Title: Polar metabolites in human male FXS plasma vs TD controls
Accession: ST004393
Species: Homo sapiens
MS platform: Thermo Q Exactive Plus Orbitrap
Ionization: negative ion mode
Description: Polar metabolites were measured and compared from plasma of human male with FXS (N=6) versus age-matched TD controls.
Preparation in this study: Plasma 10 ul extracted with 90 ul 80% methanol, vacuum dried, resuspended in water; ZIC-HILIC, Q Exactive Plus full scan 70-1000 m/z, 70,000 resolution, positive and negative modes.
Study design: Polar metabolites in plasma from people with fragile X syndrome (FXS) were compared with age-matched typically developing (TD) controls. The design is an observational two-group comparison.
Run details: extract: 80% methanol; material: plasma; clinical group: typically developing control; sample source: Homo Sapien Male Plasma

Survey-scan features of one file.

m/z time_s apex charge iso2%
204.981 192 3.0e7 1 4
126.935 192 6.5e6 1 66
82.945 192 2.5e6 - -
84.942 192 1.7e6 - -
130.929 192 7.8e5 - -
117.054 193 1.4e6 1 -
188.002 196 1.1e6 - -
94.979 198 9.5e6 - -
134.046 198 4.3e6 - -
182.012 198 1.5e6 1 -
259.010 199 9.5e5 2 -
218.996 201 3.1e6 - -
172.957 208 4.1e6 - -
134.046 212 4.2e6 - -
106.040 214 1.7e7 - -
91.029 214 2.2e6 - -
128.034 216 2.0e6 - -
137.035 218 1.7e6 1 -
194.045 219 1.0e6 - -
134.046 224 4.1e6 - -
106.040 226 1.6e7 - -
94.979 226 9.5e6 - -
212.002 228 6.9e6 1 -
106.040 231 1.1e7 - -
83.024 231 3.1e6 - -
204.066 232 1.3e6 1 -
195.052 232 1.3e6 1 -
134.046 234 4.2e6 - -
94.979 241 1.0e7 - -
132.056 242 4.3e6 - -
134.046 242 4.1e6 - -
91.029 242 1.9e6 1 -
131.035 242 1.9e6 1 26
121.051 242 1.8e6 1 -
120.056 242 1.7e6 - -
130.040 242 1.4e6 - -
148.051 242 1.4e6 1 -
105.045 242 1.2e6 - -
136.051 242 1.1e6 - -
188.986 247 5.3e6 1 5
103.039 248 2.2e6 1 -
94.979 249 1.0e7 - -
165.041 252 2.2e6 1 -
134.046 254 4.3e6 - -
83.024 254 3.6e6 1 -
87.007 254 3.5e6 1 -
131.035 254 1.3e6 - -
92.974 255 7.7e5 - -
110.975 260 1.4e6 - -
94.979 264 1.2e7 - -
172.957 265 5.2e6 - -
134.046 265 4.3e6 - -
222.991 265 2.7e6 1 4
109.039 267 3.1e6 - -
131.035 267 1.5e6 1 -
136.051 267 1.0e6 - -
106.040 268 1.3e7 - -
94.979 268 1.1e7 - -
83.024 268 3.4e6 1 -
82.953 275 3.0e6 - -
84.950 275 1.1e6 - -
128.034 278 1.1e6 - -
248.973 278 9.5e5 - -
112.050 280 1.0e7 1 -
134.046 280 4.4e6 - -
109.039 280 2.7e6 - -
131.035 280 1.6e6 1 -
118.040 280 1.4e6 1 -
105.045 280 1.0e6 - -
111.019 280 8.7e5 - -
181.050 282 2.6e6 - -
131.035 288 1.6e6 1 -
111.019 288 1.4e6 1 -
90.008 288 1.1e6 - -
243.062 288 1.4e6 - -
164.071 290 1.1e7 1 -
338.037 290 9.5e5 - -
94.979 295 1.4e7 - -
192.087 295 8.2e5 - -
292.061 297 7.7e5 2 -
89.023 298 5.8e6 - -
134.046 298 4.5e6 - -
154.946 300 3.1e6 - -
89.023 303 2.9e7 1 -
160.061 304 9.0e5 1 -
172.957 305 8.0e6 - -
154.946 305 3.6e6 - -
232.924 305 1.9e6 - -
176.038 305 1.3e6 - -
292.892 305 8.7e5 - -
135.030 305 8.5e5 - -
173.957 305 8.4e5 1 -
89.023 307 7.7e7 1 -
94.979 308 1.7e7 - -
134.046 308 4.5e6 - -
187.041 310 1.2e6 1 -
89.023 311 7.7e7 1 1
132.056 311 2.1e6 - -
94.979 314 1.4e7 - -
106.040 317 1.4e7 - -
83.024 317 2.7e6 - -
132.056 317 2.7e6 - -
109.039 317 2.5e6 - -
131.035 317 1.7e6 - -
118.040 317 1.7e6 - -
91.029 317 1.6e6 - -
148.051 317 1.4e6 1 -
120.056 317 1.2e6 - -
133.051 317 1.2e6 - -
92.024 317 1.1e6 - -
130.086 320 1.1e7 1 -
146.965 320 2.4e6 - -
313.931 320 7.5e5 - -
89.023 322 2.5e7 - -
131.035 322 1.0e6 - -
134.046 324 4.1e6 - -
181.036 324 3.9e6 - -
94.979 327 1.5e7 - -
119.034 332 9.0e5 - -
94.979 334 1.6e7 - -
132.056 334 3.6e6 - -
109.039 334 2.5e6 - -
129.038 334 1.6e6 - -
131.035 334 1.5e6 - -
121.051 334 1.5e6 - -
118.040 334 1.3e6 - -
133.051 334 1.1e6 - -
76.969 335 4.9e6 - -
237.091 335 1.3e6 1 5
151.006 337 1.6e6 - -
128.034 338 3.2e7 1 -
302.001 338 2.6e6 - -
126.904 338 1.7e6 - -
94.979 340 1.7e7 - -
172.957 340 6.0e6 - -
134.046 340 4.8e6 - -
197.067 340 2.0e6 - -
148.043 341 1.6e6 - -
76.969 344 5.4e6 - -
148.043 345 2.3e6 - -
172.957 348 8.8e6 - -
203.082 348 8.3e6 1 -
377.048 348 1.1e6 1 8
144.029 350 9.3e5 - -
94.979 351 2.0e7 - -
91.029 354 9.9e5 - -
146.045 355 2.0e6 1 -
131.035 355 1.1e6 - -
124.990 357 4.5e6 1 5
137.035 357 1.5e6 1 -
293.069 357 1.3e6 2 -
93.045 358 8.2e5 - -
189.040 360 2.6e6 1 -
131.035 360 9.7e5 - -
172.957 361 1.3e7 - -
154.946 361 5.0e6 - -
134.046 361 4.9e6 - -
133.013 361 1.1e6 - -
94.979 362 2.2e7 - -
91.029 367 9.4e5 - -
75.007 367 7.6e5 - -
163.060 368 8.7e6 1 1
154.946 368 5.6e6 - -
134.046 368 5.1e6 - -
155.045 368 7.9e5 1 -
223.028 370 7.5e5 1 5
83.024 372 2.5e6 - -
131.035 372 1.2e6 - -
82.028 372 1.1e6 - -
133.051 372 8.7e5 - -
94.979 374 2.1e7 - -
243.062 374 4.5e6 1 -
75.007 374 8.7e5 - -
146.081 375 8.3e5 - -
76.969 377 6.0e6 - -
149.044 377 2.4e6 1 -
94.979 380 2.3e7 - -
151.025 380 1.7e6 1 -
133.013 380 1.2e6 - -
129.018 380 9.1e5 - -
134.046 382 5.2e6 - -
319.067 385 7.6e5 1 -
116.071 388 1.7e7 1 -
128.034 388 1.1e6 - -
94.979 390 2.4e7 - -
134.046 390 5.1e6 - -
152.001 390 8.1e5 - -
76.969 391 6.7e6 - -
292.892 391 1.4e6 - -
311.169 391 7.4e5 - -
172.957 392 1.4e7 - -
173.957 392 1.5e6 - -
131.035 394 1.1e6 - -
91.029 394 1.1e6 - -
133.051 394 8.3e5 - -
121.040 394 8.0e5 - -
130.040 394 7.8e5 - -
92.024 394 7.7e5 - -
94.979 398 2.6e7 - -
76.969 398 6.6e6 - -
